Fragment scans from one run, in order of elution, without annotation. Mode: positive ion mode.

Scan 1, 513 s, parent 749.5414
(158.9626,0.01)
(200.9494,0.02)
(216.9216,0.04)
(218.9208,0.01)
(226.9501,0.03)
(284.9099,0.01)
(352.8983,0.01)
(746.5132,0.01)
(749.5392,1.00)

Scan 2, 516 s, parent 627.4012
(128.9539,0.05)
(158.9644,0.06)
(190.9245,0.05)
(216.9244,0.09)
(226.9526,0.22)
(310.8318,0.05)
(624.0363,0.66)
(625.0274,0.07)
(625.7407,0.05)
(627.4022,1.00)

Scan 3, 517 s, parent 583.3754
(184.8881,0.01)
(200.9525,0.01)
(311.2972,0.05)
(558.0227,0.01)
(583.3749,1.00)

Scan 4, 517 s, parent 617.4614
(125.9905,0.02)
(158.9648,0.01)
(216.9210,0.01)
(226.9510,0.01)
(245.9351,0.02)
(248.9791,0.01)
(267.9418,0.01)
(287.9465,0.01)
(289.9434,0.02)
(290.9272,0.01)
(291.9393,0.01)
(309.9511,0.02)
(329.9594,0.02)
(331.9526,0.04)
(351.9567,0.03)
(354.9406,0.01)
(371.9715,0.01)
(373.9652,0.02)
(391.9763,0.02)
(393.9703,0.07)
(395.9625,0.01)
(411.9788,0.01)
(413.9737,0.02)
(415.9782,0.04)
(455.9897,0.10)
(457.9943,0.02)
(475.9955,0.08)
(477.9908,0.11)
(478.9885,0.01)
(540.0067,0.32)
(558.0185,0.11)
(583.3758,0.18)
(583.8798,0.13)
(584.3771,0.05)
(602.0283,0.01)
(617.4603,1.00)

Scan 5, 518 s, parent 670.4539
(128.9528,0.09)
(200.9541,0.21)
(216.9196,0.07)
(226.9499,0.10)
(311.2971,0.08)
(328.8938,0.07)
(336.9286,0.06)
(638.3804,0.06)
(668.4501,0.06)
(670.4557,1.00)

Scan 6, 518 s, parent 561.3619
(64.9762,0.01)
(200.9526,0.01)
(311.2959,0.02)
(312.3006,0.01)
(559.1299,0.01)
(559.4129,0.01)
(559.5237,0.01)
(561.3610,1.00)

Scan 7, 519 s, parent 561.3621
(90.9777,0.02)
(158.9622,0.02)
(226.9483,0.01)
(311.2941,0.04)
(559.1284,0.02)
(559.3928,0.01)
(559.5203,0.02)
(561.3610,1.00)

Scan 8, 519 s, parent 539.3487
(200.9525,0.04)
(282.2791,0.01)
(283.2624,0.01)
(311.2960,0.03)
(312.3044,0.01)
(537.3397,0.01)
(539.3489,1.00)

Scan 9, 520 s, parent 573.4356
(158.9642,0.04)
(184.8988,0.03)
(200.9570,0.03)
(539.3482,0.67)
(539.8488,0.39)
(540.3489,0.17)
(540.8536,0.04)
(573.4347,1.00)

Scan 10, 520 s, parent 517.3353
(242.8452,0.01)
(311.2931,0.03)
(312.3045,0.01)
(515.3712,0.01)
(517.3358,1.00)

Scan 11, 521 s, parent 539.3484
(200.9524,0.20)
(256.2684,0.03)
(282.2798,0.02)
(311.2977,0.05)
(539.3496,1.00)

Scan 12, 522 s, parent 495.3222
(90.9763,0.02)
(158.9656,0.06)
(226.9512,0.02)
(285.1830,0.01)
(311.2940,0.03)
(493.3429,0.01)
(495.3222,1.00)

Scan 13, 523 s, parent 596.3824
(184.8905,0.04)
(190.9237,0.07)
(200.9520,0.25)
(226.9534,0.05)
(311.2936,0.04)
(337.3138,0.04)
(593.3784,0.05)
(594.5811,0.04)
(596.3822,1.00)

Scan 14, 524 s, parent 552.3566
(90.9744,0.01)
(158.9624,0.01)
(184.8908,0.01)
(337.3094,0.01)
(550.6270,0.04)
(552.3559,1.00)

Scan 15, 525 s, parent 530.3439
(64.9808,0.01)
(95.0865,0.01)
(158.9620,0.01)
(190.9240,0.01)
(200.9514,0.02)
(337.3060,0.01)
(530.3426,1.00)

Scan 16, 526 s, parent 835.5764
(226.9512,0.01)
(833.5598,0.04)
(835.5763,1.00)

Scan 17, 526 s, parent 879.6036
(158.9639,0.02)
(200.9516,0.03)
(226.9494,0.04)
(264.9276,0.01)
(336.9216,0.03)
(446.8950,0.01)
(837.8470,0.01)
(850.5449,0.01)
(879.6046,1.00)

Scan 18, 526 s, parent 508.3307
(184.8890,0.01)
(256.2641,0.01)
(508.3290,1.00)

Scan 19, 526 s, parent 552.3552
(184.8902,0.10)
(216.9224,0.21)
(242.8424,0.12)
(550.6249,1.00)
(552.3568,0.28)

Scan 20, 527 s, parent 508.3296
(256.2639,0.02)
(508.3277,1.00)

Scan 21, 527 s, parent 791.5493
(789.5378,0.04)
(791.5504,1.00)

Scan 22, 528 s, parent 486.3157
(80.9489,0.07)
(90.9768,0.13)
(158.9639,0.13)
(184.8900,0.13)
(216.9227,0.14)
(228.2317,0.09)
(265.0793,0.07)
(283.2657,0.14)
(484.4759,0.21)
(486.3180,1.00)

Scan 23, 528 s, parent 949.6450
(158.9656,0.01)
(200.9530,0.01)
(226.9486,0.01)
(336.9261,0.01)
(404.9161,0.01)
(949.6438,1.00)

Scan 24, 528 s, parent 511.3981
(256.2644,0.16)
(283.2640,0.10)
(508.3283,0.24)
(508.8228,0.11)
(509.3272,0.05)
(509.8282,0.07)
(511.3965,1.00)

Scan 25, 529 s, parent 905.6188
(158.9638,0.01)
(226.9510,0.01)
(903.5907,0.01)
(905.6183,1.00)

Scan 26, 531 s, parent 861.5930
(158.9646,0.01)
(200.9520,0.01)
(226.9506,0.02)
(796.5275,0.01)
(837.8589,0.01)
(859.5767,0.01)
(861.5929,1.00)

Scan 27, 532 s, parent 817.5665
(216.9217,0.02)
(226.9509,0.03)
(342.8654,0.01)
(404.9168,0.01)
(410.8511,0.01)
(420.8939,0.01)
(769.4971,0.01)
(793.4954,0.01)
(793.8261,0.01)
(794.1703,0.01)
(794.4895,0.01)
(815.5415,0.01)
(817.5662,1.00)

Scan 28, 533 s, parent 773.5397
(226.9529,0.01)
(708.4698,0.01)
(771.5267,0.01)
(773.5396,1.00)

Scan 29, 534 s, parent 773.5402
(158.9648,0.10)
(200.9535,0.08)
(226.9521,0.29)
(329.2420,0.04)
(362.9269,0.07)
(430.9096,0.04)
(741.4657,0.05)
(749.4732,0.06)
(749.8115,0.04)
(750.1373,0.04)
(754.4751,0.06)
(769.8057,0.06)
(770.1528,0.05)
(773.5383,1.00)

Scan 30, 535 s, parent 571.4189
(184.8898,0.05)
(200.9560,0.04)
(569.3177,0.11)
(571.4196,1.00)

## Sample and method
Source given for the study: Marine Sediment
MS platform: impact
Run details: extract: 50% methanol; material: marine reef sediment; method: C18 RP-UHPLC, positive mode, Bruker maXis Impact
Project: SEED Sediment Samples Dec 2018
Keywords: Marine Sediment, Reef, Soil
Accession: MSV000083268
